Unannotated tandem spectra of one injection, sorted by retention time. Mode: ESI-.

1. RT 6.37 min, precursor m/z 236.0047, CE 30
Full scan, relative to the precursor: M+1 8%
(61.987 100%);(142.998 10%)

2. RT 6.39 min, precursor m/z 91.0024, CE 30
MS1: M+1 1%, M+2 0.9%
(56.527 82%);(80.601 100%);(82.214 87%)

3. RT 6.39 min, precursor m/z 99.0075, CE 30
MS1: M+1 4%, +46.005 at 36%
(53.002 4%);(71.013 100%);(99.008 12%)

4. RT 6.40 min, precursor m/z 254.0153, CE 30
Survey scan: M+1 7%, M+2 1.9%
(61.987 100%)

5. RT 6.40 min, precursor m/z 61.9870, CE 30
(61.987 100%)

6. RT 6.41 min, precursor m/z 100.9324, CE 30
(59.013 7%);(73.028 17%);(100.932 100%)

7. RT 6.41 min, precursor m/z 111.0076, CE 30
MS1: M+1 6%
(55.018 25%);(80.507 6%);(83.012 100%);(91.244 5%);
(111.007 11%)

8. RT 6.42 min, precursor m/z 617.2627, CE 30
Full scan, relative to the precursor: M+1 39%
(120.081 70%);(122.060 28%);(164.071 13%);(255.114 8%);
(265.136 14%);(266.144 17%);(267.113 9%);(267.150 23%);
(287.141 34%);(376.204 13%);(388.204 36%);(406.215 12%);
(420.193 14%);(432.194 31%);(450.204 82%);(451.212 16%);
(555.262 22%);(573.273 100%)

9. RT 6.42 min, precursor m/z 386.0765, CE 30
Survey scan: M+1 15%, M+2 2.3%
(194.049 100%)

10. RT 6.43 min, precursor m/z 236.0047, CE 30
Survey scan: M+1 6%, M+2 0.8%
(61.987 100%);(142.998 11%)

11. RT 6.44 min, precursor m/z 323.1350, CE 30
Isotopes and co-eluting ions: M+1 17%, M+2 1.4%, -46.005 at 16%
(55.251 78%);(55.704 90%);(59.672 77%);(85.429 95%);
(249.539 100%)

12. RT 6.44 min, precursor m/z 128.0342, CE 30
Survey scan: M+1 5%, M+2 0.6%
(51.038 1%);(128.034 100%)

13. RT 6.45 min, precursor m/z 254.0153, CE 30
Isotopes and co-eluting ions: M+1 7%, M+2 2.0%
(61.987 100%)

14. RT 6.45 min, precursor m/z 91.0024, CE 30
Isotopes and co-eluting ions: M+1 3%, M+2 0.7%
(54.364 100%);(56.628 100%)

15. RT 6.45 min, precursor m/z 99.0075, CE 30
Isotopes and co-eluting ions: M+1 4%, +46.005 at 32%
(71.013 100%);(99.008 12%)

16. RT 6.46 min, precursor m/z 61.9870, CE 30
(61.987 100%)

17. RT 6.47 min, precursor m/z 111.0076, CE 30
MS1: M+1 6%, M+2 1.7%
(51.450 5%);(55.018 10%);(76.565 5%);(83.013 100%);
(111.008 12%)

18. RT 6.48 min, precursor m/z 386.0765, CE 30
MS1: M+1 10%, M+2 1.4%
(194.049 100%);(212.845 5%)

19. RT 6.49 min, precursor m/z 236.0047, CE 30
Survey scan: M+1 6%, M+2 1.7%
(61.987 100%);(142.998 10%)

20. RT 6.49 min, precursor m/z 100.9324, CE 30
(57.033 10%);(73.028 9%);(100.932 100%)

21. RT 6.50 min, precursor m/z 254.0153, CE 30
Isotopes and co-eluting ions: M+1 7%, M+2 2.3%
(61.987 100%)

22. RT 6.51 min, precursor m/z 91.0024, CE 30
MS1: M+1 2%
(50.571 92%);(55.972 100%);(61.085 97%);(65.596 98%)

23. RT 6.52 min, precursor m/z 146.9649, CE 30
(58.822 7%);(61.987 100%);(85.028 10%);(117.209 6%);
(130.615 7%)

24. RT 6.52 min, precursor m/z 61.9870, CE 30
(61.987 100%)

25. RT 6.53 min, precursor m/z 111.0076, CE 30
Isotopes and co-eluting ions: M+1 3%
(55.018 27%);(73.992 5%);(81.917 6%);(83.013 100%);
(111.008 25%)

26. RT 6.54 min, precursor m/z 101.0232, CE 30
(57.033 23%);(59.012 21%);(73.028 100%);(101.023 39%)

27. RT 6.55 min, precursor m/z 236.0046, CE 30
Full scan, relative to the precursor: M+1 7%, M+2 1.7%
(61.987 100%);(142.998 10%)

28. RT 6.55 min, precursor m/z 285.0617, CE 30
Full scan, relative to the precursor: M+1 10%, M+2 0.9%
(109.028 20%);(152.011 7%);(153.018 88%);(285.062 100%)

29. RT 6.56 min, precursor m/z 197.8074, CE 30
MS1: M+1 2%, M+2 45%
(160.841 33%);(162.838 91%);(197.807 100%)

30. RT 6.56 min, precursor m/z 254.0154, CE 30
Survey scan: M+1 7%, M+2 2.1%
(61.987 100%);(213.066 5%);(217.850 8%)

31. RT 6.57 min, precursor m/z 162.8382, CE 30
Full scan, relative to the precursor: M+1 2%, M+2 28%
(119.049 1%);(162.838 100%)

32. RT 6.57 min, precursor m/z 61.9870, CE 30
(61.987 100%)

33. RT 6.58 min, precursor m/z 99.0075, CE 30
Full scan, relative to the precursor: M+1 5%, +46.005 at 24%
(53.002 4%);(71.013 100%);(99.008 8%)

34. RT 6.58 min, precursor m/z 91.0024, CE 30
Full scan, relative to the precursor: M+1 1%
(62.496 100%)

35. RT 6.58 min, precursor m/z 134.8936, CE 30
(99.925 1%);(134.894 100%)

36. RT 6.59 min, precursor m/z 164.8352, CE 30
(75.008 1%);(150.027 1%);(164.836 100%)

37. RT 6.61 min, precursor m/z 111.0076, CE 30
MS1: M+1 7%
(55.018 28%);(83.013 100%);(111.008 22%)

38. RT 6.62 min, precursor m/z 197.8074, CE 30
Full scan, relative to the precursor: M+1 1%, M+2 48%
(160.841 34%);(162.838 89%);(197.807 100%)

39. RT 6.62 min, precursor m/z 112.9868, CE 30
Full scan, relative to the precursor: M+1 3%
(54.830 70%);(72.992 100%);(78.191 75%);(86.230 78%);
(112.988 83%)

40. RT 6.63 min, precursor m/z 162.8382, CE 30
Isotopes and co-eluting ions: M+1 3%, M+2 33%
(59.013 2%);(103.002 3%);(162.838 100%)

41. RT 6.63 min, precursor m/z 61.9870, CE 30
(61.987 100%)

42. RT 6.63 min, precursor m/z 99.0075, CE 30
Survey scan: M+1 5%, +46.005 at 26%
(71.013 100%);(99.008 9%)

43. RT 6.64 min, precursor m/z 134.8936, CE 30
(99.924 2%);(134.894 100%)

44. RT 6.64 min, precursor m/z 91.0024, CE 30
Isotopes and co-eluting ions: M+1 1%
(73.464 91%);(75.214 90%);(78.333 100%)

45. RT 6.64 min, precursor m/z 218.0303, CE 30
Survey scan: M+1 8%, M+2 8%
(72.992 100%);(100.003 53%)

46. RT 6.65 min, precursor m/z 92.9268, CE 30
(64.107 1%);(92.927 100%)

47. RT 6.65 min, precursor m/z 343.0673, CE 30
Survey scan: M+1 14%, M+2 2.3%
(59.013 10%);(71.013 5%);(89.023 5%);(93.033 10%);
(101.023 4%);(113.023 3%);(119.034 2%);(136.016 2%);
(137.023 35%);(151.039 3%);(179.034 10%);(181.014 31%);
(223.025 6%);(239.057 2%);(283.046 3%);(343.067 100%)

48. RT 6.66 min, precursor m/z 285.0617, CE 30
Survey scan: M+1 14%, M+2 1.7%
(108.021 51%);(109.028 11%);(152.011 82%);(153.018 57%);
(285.062 100%)

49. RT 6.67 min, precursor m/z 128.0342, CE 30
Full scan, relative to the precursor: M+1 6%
(127.869 10%);(128.034 100%)

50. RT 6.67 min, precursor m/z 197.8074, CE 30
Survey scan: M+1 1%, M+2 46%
(160.841 30%);(162.838 83%);(197.807 100%)

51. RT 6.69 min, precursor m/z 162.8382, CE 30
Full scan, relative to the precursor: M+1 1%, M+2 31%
(162.805 1%);(162.838 100%);(163.039 1%)

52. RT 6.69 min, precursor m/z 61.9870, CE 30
(61.987 100%)

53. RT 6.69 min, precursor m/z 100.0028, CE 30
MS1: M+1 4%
(72.992 100%)

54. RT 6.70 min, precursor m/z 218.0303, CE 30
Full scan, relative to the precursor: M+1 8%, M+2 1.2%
(72.992 100%);(100.003 48%)

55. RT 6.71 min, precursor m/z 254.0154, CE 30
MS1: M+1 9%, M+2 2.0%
(61.987 100%);(217.850 7%)

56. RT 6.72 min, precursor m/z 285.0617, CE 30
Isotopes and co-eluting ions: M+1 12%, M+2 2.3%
(108.021 56%);(109.028 14%);(152.011 90%);(153.018 56%);
(285.062 100%)

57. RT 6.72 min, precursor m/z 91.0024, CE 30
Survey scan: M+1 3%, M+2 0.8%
(54.113 100%);(62.709 94%)

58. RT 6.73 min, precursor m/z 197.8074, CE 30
(50.691 76%);(56.914 76%);(62.929 87%);(69.587 100%);
(71.370 79%)

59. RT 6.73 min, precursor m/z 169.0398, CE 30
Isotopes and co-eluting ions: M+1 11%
(169.005 1%);(169.013 1%);(169.040 100%);(169.084 1%)

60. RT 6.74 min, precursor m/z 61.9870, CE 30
(61.987 100%)

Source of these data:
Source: Arabidopsis thaliana
Instrument: Thermo Q Exactive HF hybrid Orbitrap
Method: HILIC amide, negative mode
Material: plant tissue
Project: Arabidopsis Nit1 knockout metabolomics
